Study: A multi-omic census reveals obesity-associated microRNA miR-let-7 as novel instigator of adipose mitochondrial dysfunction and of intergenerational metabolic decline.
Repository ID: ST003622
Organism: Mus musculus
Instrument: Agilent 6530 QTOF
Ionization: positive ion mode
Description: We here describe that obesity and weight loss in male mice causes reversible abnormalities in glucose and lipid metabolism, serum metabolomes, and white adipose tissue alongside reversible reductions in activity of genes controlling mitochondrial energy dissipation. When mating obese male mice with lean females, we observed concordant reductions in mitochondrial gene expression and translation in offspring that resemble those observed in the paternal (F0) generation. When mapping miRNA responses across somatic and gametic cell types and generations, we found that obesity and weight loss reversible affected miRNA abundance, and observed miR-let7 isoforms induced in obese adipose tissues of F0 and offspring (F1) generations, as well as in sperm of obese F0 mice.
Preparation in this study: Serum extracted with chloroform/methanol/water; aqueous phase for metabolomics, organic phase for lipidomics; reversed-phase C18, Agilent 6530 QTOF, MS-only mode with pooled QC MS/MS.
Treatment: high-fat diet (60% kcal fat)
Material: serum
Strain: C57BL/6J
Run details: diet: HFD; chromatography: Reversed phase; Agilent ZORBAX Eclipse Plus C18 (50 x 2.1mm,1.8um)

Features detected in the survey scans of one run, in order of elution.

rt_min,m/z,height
7.67,263.074,7.5e2
7.67,522.356,6.7e2
7.68,122.091,1.7e3
7.68,722.501,1.4e3
7.68,679.474,8.8e2
7.68,756.465,1.0e3
7.68,135.002,9.8e2
7.68,810.554,9.2e2
7.69,339.271,9.8e2
7.69,712.433,7.5e2
7.69,143.033,3.5e3
7.69,257.303,8.1e2
7.69,723.502,7.5e2
7.69,150.028,6.8e2
7.71,712.443,7.4e2
7.71,186.981,7.4e2
7.71,121.170,9.8e2
7.72,522.593,7.5e2
7.72,271.152,7.2e2
7.72,405.301,7.0e2
7.73,263.079,7.2e2
7.73,195.120,7.2e2
7.73,145.078,1.3e3
7.74,915.416,3.9e3
7.74,145.985,1.8e3
7.74,501.166,8.7e2
7.75,501.159,7.8e2
7.76,485.190,1.3e3
7.76,480.240,1.1e3
7.76,178.124,7.7e2
7.76,678.473,1.2e3
7.77,352.338,8.8e2
7.78,150.028,1.2e3
7.78,64.081,9.5e2
7.78,304.298,7.0e2
7.78,158.153,6.9e2
7.79,399.219,8.1e2
7.79,600.469,9.0e2
7.79,65.019,7.7e2
7.79,407.207,7.3e2
7.79,273.169,7.3e2
7.80,360.344,6.9e2
7.80,251.048,2.7e3
7.80,340.359,1.9e3
7.80,485.198,9.9e2
7.81,261.133,1.1e3
7.82,182.188,1.3e3
7.82,100.184,7.8e2
7.82,943.991,2.3e3
7.82,443.304,2.0e3
7.82,182.190,1.2e3
7.82,114.067,1.1e3
7.82,383.205,7.1e2
7.83,458.278,1.7e3
7.83,352.332,8.7e2
7.83,124.088,8.1e2
7.84,130.159,3.6e3
7.84,447.346,1.7e3
7.84,391.284,1.0e3
7.84,380.336,3.1e3
7.84,455.306,1.1e3
7.84,766.534,1.0e3
7.84,471.270,1.0e3
7.85,424.362,2.5e3
7.85,158.964,1.6e3
7.85,485.194,1.2e3
7.85,501.169,1.0e3
7.85,424.365,2.6e3
7.86,227.124,1.2e3
7.86,513.415,7.4e2
7.86,459.272,9.6e2
7.87,766.524,9.2e2
7.87,294.937,6.6e2
7.87,436.190,1.2e3
7.87,417.295,1.1e3
7.87,121.169,9.8e2
7.87,732.551,7.9e2
7.87,229.273,7.1e2
7.88,498.908,6.6e2
7.89,216.923,7.7e2
7.89,688.521,1.2e3
7.89,363.307,1.1e3
7.89,861.612,9.1e2
7.89,386.296,7.6e2
7.89,135.002,6.9e2
7.89,331.211,6.8e2
7.90,429.319,2.3e3
7.90,145.081,1.1e3
7.90,425.362,1.1e3
7.91,443.310,1.6e3
7.91,644.494,2.2e3
7.91,114.069,9.4e2
7.91,405.299,7.9e2
7.91,645.487,6.7e2
7.92,342.372,1.5e3
7.92,273.225,1.9e3
7.92,227.128,1.4e3
7.92,261.132,1.2e3
7.92,362.925,9.5e2
7.92,124.085,7.1e2
7.92,294.178,6.7e2
7.93,90.977,2.5e3
7.93,834.461,7.3e2
7.93,425.213,6.6e2
7.94,600.466,2.7e3
7.94,455.312,9.7e2
7.94,430.914,9.1e2
7.94,352.337,7.7e2
7.94,836.456,7.2e2
7.94,158.153,7.0e2
7.94,878.485,6.8e2
7.95,226.952,2.6e3
7.95,834.450,9.3e2
7.95,228.269,4.0e3
7.95,556.441,3.1e3
7.95,561.393,1.2e3
7.95,273.166,8.3e2
7.95,355.281,8.2e2
7.95,663.452,7.9e2
7.96,443.299,1.8e3
7.96,256.300,4.1e3
7.96,427.249,2.5e3
7.97,512.415,3.9e3
7.97,327.382,3.9e3
7.97,473.344,1.9e3
7.97,435.333,7.3e2
7.98,407.335,9.1e2
7.98,501.165,8.6e2
7.98,790.429,8.6e2
7.98,659.479,8.3e2
7.98,489.312,7.7e2
7.98,127.111,6.6e2
7.98,445.293,1.8e3
7.98,430.330,9.5e2
7.98,167.033,7.6e2
7.99,429.320,4.1e3
7.99,357.240,3.7e3
7.99,401.267,2.2e3
7.99,663.457,9.1e2
7.99,459.276,8.8e2
7.99,634.448,7.6e2
7.99,143.959,7.0e2
8.00,766.532,1.2e3
8.00,263.080,8.7e2
8.00,746.410,8.2e2
8.00,471.270,7.3e2
8.00,195.122,1.2e3
8.00,294.182,1.1e3
8.00,128.151,1.0e3
8.01,394.356,1.1e3
8.01,121.141,2.2e3
8.01,57.071,1.6e3
8.01,391.283,1.5e3
8.01,615.459,1.1e3
8.01,394.349,1.1e3
8.01,810.564,8.2e2
8.01,834.455,7.4e2
8.02,447.347,2.9e3
8.02,130.159,1.6e3
8.02,114.067,1.6e3
8.02,480.236,1.6e3
8.02,405.293,1.4e3
8.02,103.955,1.0e3
8.02,607.267,1.0e3
8.02,186.981,8.1e2
8.02,482.398,7.5e2
8.02,184.986,1.8e3
8.02,333.302,8.3e2
8.03,158.154,2.5e3
8.03,417.300,1.4e3
8.03,438.383,8.1e2
8.03,427.312,7.2e2
8.03,217.103,1.3e3
8.03,350.325,1.3e3
8.03,121.171,1.1e3
8.03,90.508,7.4e2
8.03,309.225,6.9e2
8.04,663.452,9.1e2
8.04,455.301,8.9e2
8.04,263.077,7.0e2
8.05,593.447,8.5e2
8.05,429.307,1.0e3
8.05,678.479,9.4e2
8.05,458.280,9.0e2
8.06,399.309,7.5e2
8.07,273.168,7.4e2
8.07,945.010,6.8e2
8.08,368.425,7.6e2
8.08,276.166,1.2e3
8.09,383.201,7.9e2
8.10,146.981,8.5e2
8.12,838.840,8.3e2
8.12,276.168,8.0e2
8.14,974.816,7.4e2
8.15,770.847,1.3e3
8.15,509.285,1.1e3
8.15,420.882,9.1e2
8.16,566.885,2.0e3
8.16,634.876,1.7e3
8.16,983.714,9.9e2
8.16,399.306,1.4e3
8.16,838.832,1.2e3
8.16,974.803,9.6e2
8.16,1042.792,8.2e2
8.16,997.684,7.9e2
8.17,430.913,3.4e3
8.17,427.249,1.5e3
8.17,941.702,6.9e2
8.17,498.901,2.1e3
8.17,702.861,1.7e3
8.17,385.286,8.4e2
8.17,984.724,8.1e2
8.17,422.326,7.1e2
8.18,362.926,2.9e3
8.18,899.438,2.4e3
8.18,135.003,1.1e3
8.18,998.702,7.7e2
8.18,485.191,2.0e3
8.18,294.938,1.9e3
8.18,216.923,1.4e3
8.18,901.422,1.1e3
8.18,379.917,9.3e2
8.18,771.484,7.4e2
8.18,719.853,6.6e2
8.19,447.900,1.2e3
8.19,651.855,8.0e2
8.19,393.207,7.5e2
8.19,456.309,7.2e2
8.19,331.206,7.2e2
8.19,685.433,7.2e2
8.19,311.928,1.3e3
8.19,305.155,1.0e3
8.19,464.890,8.7e2
8.19,352.337,7.2e2
8.20,331.093,1.6e3
8.20,396.905,1.1e3
8.20,481.887,8.5e2
8.20,391.279,7.5e2
8.20,385.291,7.4e2
8.21,328.916,1.2e3
8.21,260.931,3.2e3
8.21,175.953,3.0e3
8.21,345.908,2.7e3
8.21,277.921,2.6e3
8.21,181.948,2.5e3
8.21,362.897,2.3e3
8.21,575.406,1.2e3
8.21,532.858,1.0e3
8.22,413.893,1.6e3
8.22,162.906,2.9e3
8.22,269.865,7.7e2
8.23,227.124,3.0e3
8.23,261.129,2.5e3
8.23,455.306,2.0e3
8.23,531.383,1.6e3
8.23,173.077,1.2e3
8.23,82.944,3.3e3
8.23,399.304,2.8e3
8.23,355.279,2.5e3
8.23,487.357,1.9e3
8.23,444.329,8.6e2
8.23,136.045,7.5e2
8.23,301.895,6.7e2
8.23,532.378,6.6e2
8.24,105.041,7.7e2
8.24,619.432,7.3e2
8.24,311.249,7.1e2
8.24,379.111,4.1e3
8.24,218.918,2.1e3
8.24,901.420,1.7e3
8.24,352.896,1.6e3
8.24,385.173,7.4e2
8.25,104.106,2.3e3
8.25,692.832,1.7e3
8.25,420.881,1.6e3
8.25,515.085,1.4e3
8.25,624.846,1.1e3
8.25,828.801,1.1e3
8.25,118.122,1.0e3
8.26,1032.755,9.5e2
8.26,411.119,1.7e3
8.26,194.117,1.7e3
8.26,703.860,1.1e3
8.27,907.827,1.1e3
8.28,215.126,3.8e3
8.28,718.837,1.0e3
8.28,423.138,7.7e2
8.29,355.150,1.5e3
8.29,582.861,1.2e3
8.29,854.813,9.5e2
8.29,228.956,8.5e2
8.29,242.926,3.1e3
8.29,765.071,1.7e3
8.29,833.055,1.5e3
8.29,426.135,1.4e3
8.29,514.872,1.3e3
8.29,901.045,1.0e3
8.29,786.823,8.2e2
8.30,561.110,3.4e3
8.30,629.097,2.4e3
8.30,697.084,2.1e3
8.30,446.887,1.3e3
8.30,969.033,9.4e2
8.30,458.274,1.1e3
8.30,691.298,1.1e3
8.31,650.848,1.0e3
8.31,922.798,1.0e3
8.31,399.301,7.7e2
8.31,106.949,7.1e2
8.32,446.890,1.6e3
8.32,310.913,9.1e2
8.32,990.784,7.7e2
8.32,373.121,7.1e2
8.32,501.167,6.9e2
8.32,399.181,2.2e3
8.32,378.899,1.8e3
8.33,394.351,9.0e2
8.33,339.161,1.8e3
8.34,421.224,2.4e3
8.34,643.112,1.5e3
8.34,443.205,1.5e3
8.34,336.312,1.3e3
8.34,178.123,1.2e3
8.34,779.084,7.8e2
8.34,439.153,3.4e3
8.34,507.140,2.6e3
8.34,273.166,1.6e3
8.34,575.125,1.6e3
8.34,331.209,1.3e3
8.35,130.159,4.1e3
8.35,182.191,3.0e3
8.35,387.136,1.0e3
8.35,609.278,7.2e2
8.35,460.291,9.6e2
8.36,304.301,3.1e3
8.36,257.302,2.9e3
8.36,274.274,2.7e3
8.36,122.094,2.1e3
8.36,272.260,1.1e3
8.36,356.352,1.0e3
8.36,270.315,1.0e3
8.36,106.086,7.7e2
8.36,997.692,7.2e2
8.37,298.347,1.8e3
8.37,1013.668,6.7e2
8.37,332.331,1.8e3
8.37,443.305,1.1e3
8.37,106.952,7.2e2
8.37,258.286,7.2e2
8.37,362.336,7.0e2
8.38,118.086,1.6e3
8.38,121.169,1.2e3
8.39,114.066,1.4e3
8.39,983.714,8.3e2
8.40,430.389,1.2e3
8.40,393.298,7.4e2
8.40,471.276,7.2e2
8.40,312.361,1.2e3
8.40,999.692,7.9e2
8.40,136.058,6.7e2
8.41,458.282,1.8e3
8.41,455.300,1.1e3
8.42,417.303,1.5e3
8.42,900.444,8.1e2
8.42,121.170,1.1e3
8.42,335.219,1.0e3
8.42,992.745,6.8e2
8.43,388.394,1.8e3
8.43,294.179,7.5e2
8.43,766.532,6.7e2
8.43,894.488,1.1e3
8.43,861.612,7.5e2
8.44,276.170,1.1e3
8.44,335.224,7.3e2
8.44,273.164,7.2e2
8.45,195.122,9.7e2
8.45,274.273,9.0e2
8.45,983.712,8.6e2
8.45,121.140,1.9e3
8.46,100.155,1.1e3
8.46,838.839,9.2e2
8.46,473.277,7.8e2
8.46,645.468,7.5e2
8.46,766.525,6.8e2
8.46,722.499,6.7e2
8.46,391.285,1.6e3
8.46,147.983,9.0e2
8.46,663.455,7.7e2
8.47,447.346,2.5e3
8.48,217.103,1.2e3
8.48,261.135,6.6e2
8.48,703.477,1.3e3
8.48,128.151,8.6e2
8.48,195.124,8.2e2
8.49,71.086,3.4e3
8.49,900.442,9.6e2
8.49,501.160,7.7e2
8.49,171.072,6.9e2
8.49,422.326,1.7e3
8.49,485.192,1.1e3
